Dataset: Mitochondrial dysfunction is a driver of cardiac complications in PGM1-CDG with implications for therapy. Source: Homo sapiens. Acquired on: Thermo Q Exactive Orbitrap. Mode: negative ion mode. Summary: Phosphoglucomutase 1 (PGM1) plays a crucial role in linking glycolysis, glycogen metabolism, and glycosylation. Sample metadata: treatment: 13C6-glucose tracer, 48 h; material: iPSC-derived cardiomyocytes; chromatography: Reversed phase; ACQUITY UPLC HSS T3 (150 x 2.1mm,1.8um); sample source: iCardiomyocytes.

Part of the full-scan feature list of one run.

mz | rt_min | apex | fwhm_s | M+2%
427.391 | 31.16 | 2.2e7 | 10 | 4
212.075 | 31.20 | 6.4e7 | 11 | -
87.045 | 31.20 | 1.8e7 | 31 | -
115.921 | 31.27 | 2.3e7 | 10 | -
212.075 | 31.43 | 6.6e7 | 8 | -
212.075 | 31.56 | 6.8e7 | 6 | -
212.075 | 31.59 | 6.9e7 | 5 | -
115.921 | 31.85 | 1.9e7 | 8 | -
212.075 | 31.97 | 6.7e7 | 14 | -
391.288 | 31.98 | 2.5e7 | 260 | 3
255.233 | 32.05 | 7.6e7 | 3 | -
115.921 | 32.07 | 2.0e7 | 3 | -
212.075 | 32.09 | 7.0e7 | 9 | -
255.233 | 32.10 | 1.3e8 | 9 | 1
115.921 | 32.16 | 1.8e7 | 9 | -
212.075 | 32.26 | 7.0e7 | 4 | -
212.075 | 32.33 | 6.9e7 | 4 | -
212.075 | 32.45 | 7.0e7 | 6 | -
212.075 | 32.50 | 7.2e7 | 3 | -
212.075 | 32.52 | 7.5e7 | 6 | -
212.075 | 32.67 | 7.2e7 | 5 | -
212.075 | 32.70 | 6.7e7 | 2 | -
212.075 | 32.76 | 7.1e7 | 3 | -
212.075 | 32.82 | 7.2e7 | 4 | -
212.075 | 32.85 | 7.5e7 | 4 | -
212.075 | 33.13 | 7.5e7 | 20 | -
212.075 | 33.36 | 7.6e7 | 3 | -
212.075 | 33.42 | 7.5e7 | 3 | -
212.075 | 33.57 | 7.7e7 | 8 | -
212.075 | 33.65 | 7.4e7 | 2 | -
283.264 | 33.67 | 3.2e7 | 14 | 2
212.075 | 33.72 | 7.7e7 | 8 | -
212.075 | 33.83 | 7.5e7 | 9 | -
212.075 | 34.18 | 6.8e7 | 5 | -
141.017 | 34.25 | 2.8e7 | 5 | -
212.075 | 34.27 | 6.2e7 | 6 | -
115.921 | 34.30 | 2.0e7 | 2 | -
141.017 | 34.32 | 3.2e7 | 6 | -
115.921 | 34.33 | 2.0e7 | 3 | -
212.075 | 34.35 | 6.1e7 | 13 | -
115.921 | 34.39 | 2.1e7 | 3 | -
141.017 | 34.42 | 6.0e7 | 9 | -
115.921 | 34.49 | 2.6e7 | 8 | -
141.017 | 34.53 | 8.0e7 | 6 | -
212.075 | 34.57 | 4.8e7 | 5 | -
141.017 | 34.58 | 1.2e8 | 2 | -
141.017 | 34.62 | 1.5e8 | 5 | -
223.020 | 34.68 | 3.4e7 | 22 | -
115.921 | 34.68 | 2.1e7 | 5 | -
141.017 | 34.69 | 1.7e8 | 5 | 1
212.075 | 34.69 | 4.2e7 | 6 | -
305.023 | 34.69 | 3.4e7 | 18 | 2
141.017 | 34.76 | 1.6e8 | 8 | -
115.921 | 34.79 | 1.9e7 | 3 | -
115.921 | 34.82 | 1.9e7 | 8 | -
212.075 | 34.84 | 3.8e7 | 3 | -
141.017 | 34.88 | 1.3e8 | 3 | -
212.075 | 34.89 | 3.6e7 | 58 | -
141.017 | 34.93 | 1.2e8 | 5 | -
141.017 | 34.98 | 8.6e7 | 3 | -
141.017 | 35.01 | 7.5e7 | 3 | -
141.017 | 35.13 | 5.0e7 | 22 | -
217.003 | 35.24 | 1.9e7 | 33 | 1
232.975 | 35.24 | 1.8e7 | 30 | 1
141.017 | 35.52 | 2.7e7 | 7 | -
141.017 | 35.68 | 2.5e7 | 3 | -
234.976 | 35.68 | 2.0e7 | 45 | -
235.974 | 35.69 | 2.6e7 | 43 | -
141.017 | 35.71 | 2.2e7 | 5 | -
141.017 | 35.88 | 1.8e7 | 2 | -
212.075 | 35.93 | 2.4e7 | 19 | -
141.017 | 35.93 | 1.9e7 | 7 | -
235.974 | 36.16 | 2.9e7 | 29 | -
234.976 | 36.16 | 2.2e7 | 33 | -
235.974 | 36.37 | 2.6e7 | 4 | -
212.075 | 36.40 | 2.2e7 | 27 | -
235.974 | 36.54 | 2.9e7 | 10 | -
235.974 | 36.60 | 2.8e7 | 17 | -
234.976 | 36.89 | 2.1e7 | 16 | -
235.974 | 36.90 | 2.9e7 | 5 | -
